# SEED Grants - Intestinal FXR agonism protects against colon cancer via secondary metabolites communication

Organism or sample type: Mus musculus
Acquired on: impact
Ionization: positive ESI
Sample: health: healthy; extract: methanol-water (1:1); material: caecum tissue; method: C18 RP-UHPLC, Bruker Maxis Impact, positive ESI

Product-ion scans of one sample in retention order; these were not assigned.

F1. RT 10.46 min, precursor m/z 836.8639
115.0747/55 117.0911/99 175.1320/94 186.1239/93 215.1446/59 233.1747/100 389.2521/60 409.2680/60 438.2888/71 447.2946/82 467.3076/73 496.3307/71 505.3344/73 525.3497/61 554.3720/66 563.3795/74 583.3945/91 612.4161/77 621.4156/59 641.4354/59 641.9387/50 670.4573/56 679.4590/70 699.4763/64 699.9792/54 728.4987/50 737.5060/85 795.5416/74

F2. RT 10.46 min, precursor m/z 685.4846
175.1340/27 190.8992/30 233.1752/28 302.2087/25 314.2105/21 371.2413/29 380.2467/57 389.2506/100 409.2683/57 438.7923/21 447.2952/79 467.3182/41 496.3370/23 496.8283/27 503.3115/26 505.3377/65 506.3414/41 525.8565/37 545.3752/21 546.3659/23 554.3583/22 563.3734/86 564.3749/39 565.3761/22 612.9080/28 621.4182/96 679.4581/75 680.4732/21

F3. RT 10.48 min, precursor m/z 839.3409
117.0905/83 175.1324/87 186.1232/66 233.1743/94 380.2448/61 389.2535/55 409.2677/69 438.2869/79 447.2940/69 467.3085/79 496.3299/87 505.3367/73 525.3528/88 525.8505/54 554.3702/79 583.3931/90 583.8933/63 612.4117/100 621.4192/65 641.4350/79 670.4542/77 679.4588/64 699.4773/65 699.9759/53 728.4924/61 737.5052/85 757.5172/61 795.5425/80

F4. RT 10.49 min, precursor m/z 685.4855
117.0908/29 175.1332/36 186.1254/20 233.1740/25 313.2008/21 331.2095/19 342.2153/21 351.2349/27 371.2392/20 379.2401/19 380.2513/36 389.2485/49 409.2668/28 429.2784/19 438.2844/60 445.2707/22 447.2970/98 467.3103/29 496.3435/22 496.8289/25 505.3412/46 506.3296/19 563.3787/53 564.3802/29 583.3810/19 621.4271/22 679.4579/100 680.4641/20

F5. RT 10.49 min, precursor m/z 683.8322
101.0953/47 117.0911/47 157.1208/38 175.1307/54 191.9013/39 233.1772/38 255.1554/46 331.2035/40 380.2405/46 387.2288/34 389.2554/72 409.2675/41 438.2816/34 445.0453/30 447.2981/100 448.3015/49 466.3055/29 467.3188/62 496.3284/88 505.3368/99 506.3446/26 554.8770/31 563.3682/51 564.3690/58 621.4169/81 622.4338/30 679.4639/88 680.4690/44

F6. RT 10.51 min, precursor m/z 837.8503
117.0906/67 175.1336/100 186.1246/58 233.1752/88 389.2523/55 409.2679/63 438.2894/52 447.2947/73 467.3085/80 496.3302/58 505.3349/58 525.3499/60 554.3734/57 554.8734/47 563.3763/55 583.3929/61 612.4135/66 612.9157/47 621.4184/61 641.4338/67 641.9414/48 670.4554/56 670.9598/54 679.4608/72 699.4791/52 728.4966/52 737.5045/62 757.5215/47

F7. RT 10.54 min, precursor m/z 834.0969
115.0743/24 117.0903/51 157.1218/32 175.1324/85 186.1237/35 215.1451/39 233.1756/100 291.2143/51 389.2533/23 409.2677/23 438.2856/28 447.2943/47 467.3067/31 496.3293/24 505.3366/69 525.3457/27 554.3747/32 563.3787/56 564.3773/24 583.3970/26 612.4106/43 612.9136/23 621.4189/62 679.4607/56 699.9867/23 728.4930/20 737.5046/62 795.5445/57

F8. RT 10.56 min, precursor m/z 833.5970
115.0771/43 117.0902/82 157.1227/32 175.1328/100 186.1249/27 215.1465/21 233.1750/75 244.1644/20 291.2176/48 371.2392/22 389.2523/28 438.2888/20 447.2905/38 496.3290/25 505.3355/65 525.3500/21 554.3677/33 563.3780/50 583.3889/33 612.4119/25 621.4154/44 641.4304/32 641.9317/20 670.4579/24 679.4632/49 699.4764/27 737.5015/36 795.5398/39

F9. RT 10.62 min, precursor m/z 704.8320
117.0899/43 157.1223/49 175.1327/39 176.0667/28 216.9245/27 291.2117/30 297.0890/27 342.2178/45 380.2454/41 381.2446/35 409.2708/33 438.2828/53 447.2947/83 483.9820/27 484.3182/27 505.3382/100 506.3488/30 542.3617/37 554.3785/43 554.8734/39 582.3852/30 621.4182/81 622.4234/33 641.4303/63 670.4659/29 679.4697/67 679.5050/47 680.4648/29

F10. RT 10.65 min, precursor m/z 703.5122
117.0946/29 175.0301/28 175.1344/29 233.1718/46 273.1892/36 313.1979/20 331.2122/36 371.2435/39 380.7549/22 389.2490/76 409.2646/24 409.7632/26 447.2922/100 448.2975/22 458.3048/29 467.3060/79 496.3430/30 505.3345/43 506.3306/22 555.3785/26 561.3618/24 563.3798/77 564.3871/24 583.3916/28 621.4182/28 622.4163/41 641.4456/22 679.4617/58

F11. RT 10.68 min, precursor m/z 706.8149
175.1342/9 186.1248/10 233.1757/11 288.1884/8 380.2640/9 389.2568/10 409.7685/7 423.1534/8 435.3058/7 438.2868/10 438.7909/16 447.2968/13 453.7850/7 467.3058/23 468.3066/9 496.3239/15 505.3361/25 525.3507/13 540.8477/7 580.7227/8 590.7726/8 612.4092/15 612.9189/14 621.4152/16 651.4276/8 679.4607/16 680.4674/8 706.8172/100

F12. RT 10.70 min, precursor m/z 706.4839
173.1221/8 175.1322/8 176.0679/18 186.1266/9 190.8993/11 351.2224/9 380.2460/10 389.2521/17 409.2683/14 409.7675/17 429.2793/8 439.2040/9 447.2877/25 448.2906/7 467.3108/9 468.3170/12 495.2749/16 496.3274/9 505.3344/13 525.3489/13 551.3235/11 561.3607/10 563.3745/12 564.3777/9 607.3795/8 621.4249/19 663.4555/12 706.4793/100

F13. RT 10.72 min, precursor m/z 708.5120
166.1321/5 264.1854/5 284.8115/6 439.2038/23 440.2122/9 460.2997/5 470.8123/5 495.2661/100 496.2711/42 551.3294/93 552.3298/47 553.3319/10 607.3911/90 608.3950/38 609.4034/9 621.4261/9 661.9660/6 663.4567/84 664.3979/5 664.4559/15 665.4626/10 679.4528/6 686.8013/5 706.0886/6 706.1497/27 706.2876/7 706.4844/60 706.8252/31

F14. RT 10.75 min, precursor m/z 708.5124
439.2036/12 440.2102/8 495.2657/100 496.2698/26 497.2681/10 551.3286/99 552.3318/41 553.3344/6 607.3911/80 608.3925/30 609.3970/6 663.4535/61 664.4568/27 665.4691/5 706.4838/14 706.8101/8

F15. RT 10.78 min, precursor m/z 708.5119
100.0865/6 133.9917/5 190.9008/8 218.0120/6 233.1833/6 233.9834/5 314.2018/5 426.3028/6 439.2121/28 440.2129/10 448.3053/10 458.9676/6 495.2669/100 496.2648/30 497.2769/10 525.3606/5 544.2953/5 551.3315/77 552.3309/43 561.7115/8 607.3934/68 608.3945/28 609.3845/9 663.4489/69 664.4532/15 706.2807/14 706.4684/11 706.8147/14

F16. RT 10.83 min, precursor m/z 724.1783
115.0727/25 118.0938/29 175.1303/30 215.1636/26 233.1764/64 313.2014/33 331.2103/37 389.2486/42 390.2617/34 404.7513/28 409.2649/41 438.2958/35 438.7900/30 447.2894/37 467.3073/74 467.8117/58 474.3119/25 496.3319/59 505.3323/100 525.8412/36 554.3719/27 563.3820/64 583.4026/42 585.7243/29 621.4195/35 641.4304/25 679.4582/31 680.4567/39

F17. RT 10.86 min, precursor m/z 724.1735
117.0917/46 175.1388/56 233.1744/56 234.1792/31 291.2074/35 313.1927/41 351.2244/36 371.2437/39 389.2583/72 409.2748/35 429.3077/25 438.2864/45 438.7881/38 447.2939/54 448.2992/26 467.3096/37 495.3205/25 496.3261/60 503.3354/33 505.3295/45 531.3497/25 554.3638/59 563.3776/54 570.0418/27 583.9004/51 621.4243/82 679.4586/100 680.4649/51

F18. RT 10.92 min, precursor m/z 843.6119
117.0884/7 157.1227/6 175.1345/10 233.1743/14 371.2456/8 389.2561/6 435.2803/6 447.2906/7 474.3138/6 525.3470/8 525.8467/8 583.3931/9 584.3972/5 641.4309/9 641.9401/9 700.4849/6 729.0090/9 787.0630/6 795.5305/7 816.0571/5 817.0703/6 840.0794/32 840.3300/87 840.5811/100 840.8332/76 841.0815/38 841.3383/16 841.5897/10

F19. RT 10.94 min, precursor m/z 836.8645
115.0749/50 117.0910/55 175.1326/100 186.1243/74 215.1449/42 233.1743/99 291.2182/48 389.2534/51 409.2718/39 438.2895/44 447.2929/82 467.3092/56 467.8110/50 496.3309/56 505.3355/65 525.3528/53 554.3735/51 563.3779/77 583.3950/46 612.4159/50 621.4171/58 670.4557/53 670.9576/44 679.4576/51 699.4763/49 728.4977/44 737.5037/54 795.5435/75

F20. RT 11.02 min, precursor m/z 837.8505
117.0911/77 157.1221/42 175.1330/100 186.1241/52 233.1744/75 291.2158/39 389.2502/46 409.2658/40 438.2877/65 447.2919/60 467.3063/45 496.3307/65 505.3334/53 525.3509/56 554.3727/67 563.3749/60 583.3906/47 583.8940/40 612.4135/68 621.4159/51 641.4312/40 641.9321/41 670.4536/48 679.4598/54 728.4972/48 737.5018/57 758.0231/44 795.5468/56

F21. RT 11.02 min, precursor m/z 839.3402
117.0909/82 175.1318/73 186.1243/54 215.1451/41 233.1745/100 291.2184/40 389.2513/48 409.2663/61 438.2874/51 447.2946/64 467.3094/69 496.3278/56 505.3328/64 525.3494/49 554.3670/72 563.3752/70 583.3904/56 612.4102/62 621.4146/71 641.4368/58 670.4511/42 670.9590/44 679.4627/63 699.4798/47 737.5007/64 757.5188/44 758.0200/41 795.5424/73

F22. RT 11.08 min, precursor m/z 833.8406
115.0751/46 117.0904/77 157.1211/55 175.1333/100 186.1215/28 215.1465/21 233.1739/94 255.1561/19 291.2202/34 313.2045/20 389.2509/35 438.2874/29 447.2921/48 487.3159/17 496.3284/29 505.3367/54 525.8508/20 554.8709/17 563.3741/46 583.3897/22 621.4109/51 622.4232/28 670.4503/20 679.4614/37 680.4666/26 699.4711/20 737.5004/38 795.5469/65

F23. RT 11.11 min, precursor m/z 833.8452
115.0766/48 117.0901/86 157.1233/31 175.1330/100 186.1248/23 233.1741/85 244.1678/18 291.2155/42 349.2557/18 389.2537/27 409.2628/26 429.2764/21 438.2927/19 447.2933/46 467.3064/23 496.3279/25 505.3315/51 525.3534/24 563.3786/56 603.4140/18 621.4160/40 622.4193/18 670.9569/18 679.4599/34 728.4962/17 737.5007/49 738.5026/24 795.5475/43

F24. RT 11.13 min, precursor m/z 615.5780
146.0222/8 158.9672/8 175.0329/7 176.0689/12 177.0591/6 184.8909/7 190.8988/10 191.0318/6 202.0469/6 219.0755/8 238.1236/6 269.8152/7 281.9485/6 285.9641/6 309.8608/6 316.0246/7 326.7903/7 340.9834/6 364.0068/5 379.0003/5 381.0499/6 386.9728/7 559.5185/17 615.5817/100

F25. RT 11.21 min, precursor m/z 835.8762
115.0752/31 117.0903/91 157.1206/24 175.1330/100 186.1221/46 215.1465/26 233.1733/96 291.2152/52 389.2484/38 438.2905/24 447.2935/48 496.3297/49 505.3363/57 525.3508/40 554.3723/24 554.8697/29 563.3756/51 583.3906/30 583.8945/26 612.4105/33 621.4177/42 641.4265/27 670.4553/24 679.4637/45 699.4709/32 737.5005/58 795.5440/42 796.5497/24

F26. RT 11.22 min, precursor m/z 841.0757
175.1322/83 233.1759/65 389.2531/58 409.2664/82 438.2883/82 447.2944/77 467.3101/75 467.8097/55 473.9778/51 496.3255/82 505.3357/82 512.6746/55 525.3521/78 554.3709/58 563.3757/66 583.3915/63 612.4171/77 621.4279/50 641.4323/83 670.4543/100 679.4637/66 728.4976/63 728.9972/81 737.5012/81 757.5117/51 795.5469/74 796.5471/51 841.0804/81

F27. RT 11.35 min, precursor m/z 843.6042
117.0896/8 175.1314/10 215.1552/14 233.1741/35 380.2504/8 389.2479/8 447.2948/12 467.3055/10 505.3348/10 532.0253/10 555.3813/9 571.7184/7 584.4020/10 612.4053/10 641.9362/8 674.1570/8 737.5035/9 739.4979/7 758.5170/7 777.5323/8 840.0683/33 840.3250/100 840.5746/89 840.8240/35 841.0811/28 841.3259/32 841.4739/7 841.5848/17

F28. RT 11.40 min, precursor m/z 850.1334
115.0745/22 117.0906/78 175.1324/100 186.1225/23 215.1483/34 233.1773/60 291.2205/29 380.2496/25 389.2513/47 429.2813/23 438.7857/20 447.2897/33 496.3307/23 505.3371/34 545.3536/21 563.3777/40 583.3989/21 612.9052/22 621.4250/31 641.4407/19 641.9285/19 670.4529/34 679.4588/51 680.4651/26 699.9839/41 737.5002/38 787.0389/20 795.5432/33

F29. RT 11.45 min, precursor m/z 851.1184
108.0855/23 115.0747/40 117.0902/100 175.1312/66 233.1743/70 291.2159/39 389.2542/35 409.2703/26 447.2936/36 467.3088/24 496.8299/27 505.3345/47 525.3458/38 554.3740/36 554.8672/29 563.3792/47 564.3800/29 583.3941/29 583.8890/28 612.4056/24 621.4186/64 641.4333/39 670.4574/25 670.9643/25 679.4606/51 728.4888/26 737.5020/50 795.5480/56

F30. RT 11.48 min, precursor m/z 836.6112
115.0754/27 117.0902/59 157.1246/40 175.1325/100 186.1217/50 233.1757/84 291.2161/49 380.2450/29 389.2480/34 438.2866/28 447.2958/57 467.3103/32 467.8110/27 505.3346/57 525.3461/34 554.3642/38 554.8717/32 563.3726/63 583.3920/34 583.8984/29 612.4114/54 612.9112/32 621.4168/66 641.4351/33 670.4528/39 679.4604/51 737.5041/39 795.5432/52

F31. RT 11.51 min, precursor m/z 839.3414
115.0746/42 117.0909/77 175.1338/100 233.1749/94 291.2149/65 371.2407/39 409.2691/42 438.2877/55 447.2911/85 467.8112/56 496.3260/56 505.3324/65 525.3507/59 554.3710/55 563.3743/86 583.8934/46 612.4100/45 612.9112/41 621.4178/78 641.4311/57 641.9329/44 670.4513/71 670.9530/40 679.4590/58 699.4720/53 737.4992/83 795.5433/60 796.5491/40

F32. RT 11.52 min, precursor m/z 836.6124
117.0917/68 157.1222/31 175.1320/87 215.1437/23 233.1739/100 291.2157/43 389.2540/34 409.2659/29 438.2857/48 447.2917/49 467.3066/31 496.8278/22 505.3327/48 525.3472/34 554.3646/34 563.3794/61 583.3829/26 583.8895/22 612.4102/33 621.4156/36 641.4380/31 641.9323/22 670.4525/28 679.4583/34 699.4744/23 728.4964/27 737.5043/46 795.5414/45

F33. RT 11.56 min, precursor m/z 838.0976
117.0901/100 157.1202/36 175.1337/96 233.1748/77 291.2174/37 389.2478/41 438.2885/59 447.2912/61 467.3065/36 467.8064/31 473.9835/31 496.3281/41 505.3328/56 525.8541/31 554.3689/45 554.8732/30 563.3794/44 583.3907/35 583.8917/39 612.9109/34 621.4163/47 670.4595/34 670.9564/31 679.4553/31 699.9743/39 728.4967/32 737.5021/56 795.5434/80

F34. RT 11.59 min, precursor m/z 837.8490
115.0746/42 117.0903/100 175.1320/81 186.1229/30 215.1451/32 233.1744/88 371.2383/30 389.2492/35 438.2858/30 447.2924/51 467.3051/33 467.8061/26 496.8320/30 505.3326/58 525.3517/36 554.3677/37 563.3729/54 583.3947/39 621.4163/44 641.4331/32 670.4632/28 670.9493/28 679.4631/48 699.4741/29 728.9978/38 737.5076/31 795.5459/50 796.5402/28

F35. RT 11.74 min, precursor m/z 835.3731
115.0743/31 117.0899/69 157.1230/45 175.1334/100 186.1233/28 215.1439/28 233.1737/72 251.1834/21 389.2536/29 409.2647/36 429.2811/34 447.2987/35 467.3079/26 487.3225/18 496.3286/18 505.3340/53 554.8726/19 563.3736/47 612.9061/19 621.4163/55 670.4607/22 679.4550/51 699.4704/22 737.5032/43 738.5093/21 757.5199/18 758.0103/20 795.5477/32

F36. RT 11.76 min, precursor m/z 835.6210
115.0763/66 117.0907/80 157.1213/30 175.1334/71 186.1224/31 233.1739/100 291.2166/40 389.2518/34 447.2918/68 467.3055/26 487.3224/28 496.3256/34 505.3335/54 554.3735/34 563.3765/50 583.3937/25 612.4100/24 621.4229/60 641.4388/41 670.4605/25 679.4562/63 680.4717/30 699.4670/23 699.9756/25 737.4993/43 738.5033/38 786.5406/23 795.5405/37

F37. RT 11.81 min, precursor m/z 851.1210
115.0758/28 117.0904/69 157.1219/36 175.1327/100 186.1225/30 233.1729/93 291.2183/41 380.2501/22 389.2551/31 447.2950/45 487.3257/25 496.3293/24 505.3383/51 506.3414/23 525.3504/37 554.3713/39 563.3798/46 583.3950/27 583.8975/23 612.4172/28 612.9219/24 621.4216/46 670.9548/34 679.4605/40 728.9875/22 737.4977/58 786.5417/25 795.5459/55

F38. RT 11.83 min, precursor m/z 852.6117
115.0740/43 117.0901/93 157.1212/22 175.1331/100 186.1245/24 215.1468/24 233.1747/80 291.2155/42 389.2536/23 409.2631/24 435.2828/24 447.2932/43 467.3085/25 496.3272/35 505.3340/32 554.8753/25 563.3794/47 583.3894/25 612.4144/31 621.4172/46 641.4290/35 670.4607/22 670.9547/23 679.4591/42 699.4797/22 737.5006/45 757.5168/22 795.5475/38

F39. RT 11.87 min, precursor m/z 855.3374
117.0909/41 175.1317/77 186.1245/58 233.1744/100 291.2151/42 389.2516/50 409.2665/45 438.2862/45 447.2954/51 467.3053/66 496.3245/41 496.8353/37 505.3367/48 554.3719/73 554.8688/40 563.3674/44 583.3878/41 641.4332/38 670.4521/56 679.4525/46 699.4713/43 699.9707/53 728.4945/58 737.4977/46 738.5063/39 795.5436/53 853.5898/56 855.3371/64

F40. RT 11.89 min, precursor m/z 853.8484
115.0747/39 117.0903/70 157.1194/47 175.1322/100 186.1228/25 233.1723/73 291.2137/23 389.2547/34 438.2838/32 447.2932/46 467.3062/42 493.3260/29 496.8335/28 505.3331/58 525.8520/24 554.3699/49 563.3713/37 583.8967/32 612.4123/40 621.4167/54 641.4308/28 670.9529/25 679.4597/38 699.4749/26 737.5001/56 757.5148/24 795.5379/41 796.5438/28

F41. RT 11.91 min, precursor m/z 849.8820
99.0810/18 115.0761/20 117.0893/100 157.1217/37 175.1327/91 186.1243/23 215.1429/17 233.1736/99 244.1619/19 291.2169/19 409.2660/17 438.2790/22 447.2907/41 467.3098/20 505.3313/43 506.3394/20 525.3488/27 563.3746/46 583.3926/22 621.4202/30 622.4262/17 641.4238/28 670.4526/26 679.4582/49 680.4667/17 728.9911/21 737.5057/26 795.5421/35

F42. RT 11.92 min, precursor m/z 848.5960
115.0747/18 117.0903/100 157.1254/23 173.1143/21 175.1315/92 186.1257/18 215.1447/27 231.1564/19 233.1741/90 291.2155/60 302.2060/19 389.2555/40 447.2938/53 465.3429/22 467.3080/39 496.3293/23 505.3343/54 554.3651/26 554.8680/28 563.3773/62 612.4132/19 621.4141/48 641.9257/25 670.9586/26 679.4762/20 680.4684/21 737.5054/34 795.5346/33

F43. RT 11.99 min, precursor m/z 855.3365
117.0893/68 157.1224/48 175.1341/80 233.1752/65 389.2475/45 438.2863/41 447.2883/61 467.3038/47 496.3253/41 505.3335/65 525.3464/59 525.8478/36 554.3683/40 554.8726/48 563.3732/80 612.4109/51 641.4305/51 670.4528/55 670.9599/53 679.4587/53 728.4911/55 728.9976/38 737.4985/57 786.5334/39 795.5419/60 796.5391/38 853.5895/65 855.3395/100

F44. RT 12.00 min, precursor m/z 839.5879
115.0734/50 117.0901/69 157.1193/33 175.1315/100 233.1756/50 313.1951/38 389.2513/37 409.2639/33 438.2852/41 447.2868/39 467.3067/65 487.3212/36 496.3279/40 505.3303/69 525.3484/39 554.3698/38 563.3760/57 583.3912/38 583.8923/36 612.4091/39 641.4310/35 670.4532/35 679.4629/39 680.4537/37 699.4799/34 728.4946/40 737.4937/42 795.5356/45

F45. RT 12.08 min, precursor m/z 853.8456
186.1222/65 233.1765/66 438.2870/100 447.2869/71 467.3022/66 473.9778/86 474.3126/86 493.3229/61 496.3288/92 505.3348/67 525.3494/76 532.0196/63 554.3672/69 563.3738/56 583.3914/90 612.4083/75 612.9092/68 621.4127/56 641.4342/89 641.9365/74 670.4532/74 679.4611/73 699.4749/70 728.4938/59 737.5026/75 758.0240/60 786.5378/62 795.5393/86

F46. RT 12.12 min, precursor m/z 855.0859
380.2448/5 389.2456/3 438.2890/8 454.9628/5 467.3036/7 473.9804/7 493.3259/6 512.6710/6 525.3496/5 525.8480/5 551.3680/3 554.3649/4 583.3938/7 612.4146/6 612.9124/3 641.4313/7 641.9373/6 670.4559/7 670.9503/6 699.4760/6 699.9795/4 728.4919/8 729.0006/5 758.0146/6 795.5379/4 840.8389/4 853.5797/6 855.0870/100

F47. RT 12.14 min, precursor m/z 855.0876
226.9509/17 362.9218/4 430.9108/5 435.2809/5 447.3054/4 454.9577/3 467.3091/4 467.8104/4 473.9778/4 493.3272/7 496.3240/8 512.6774/3 512.9993/5 525.3522/4 554.3655/4 571.0489/5 583.3900/11 609.7403/4 612.4092/7 612.9149/5 613.4116/5 757.5105/4 786.5485/4 787.0410/4 840.3203/9 840.5742/5 853.5761/5 855.0865/100

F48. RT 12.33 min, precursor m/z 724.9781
455.9004/3 582.0162/13 602.0261/4 637.9410/4 681.9521/11 683.9545/22 684.9542/4 685.9434/11 701.9621/100 702.9674/15 703.9598/34 704.9696/4 711.9592/16 713.9509/6 724.9673/5

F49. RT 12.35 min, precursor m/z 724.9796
582.0125/11 602.0208/5 637.9449/5 663.9450/4 681.9553/9 683.9482/25 684.9582/5 685.9542/6 701.9607/100 702.9639/11 703.9613/56 704.9644/3 711.9554/15 712.9711/4 713.9613/10
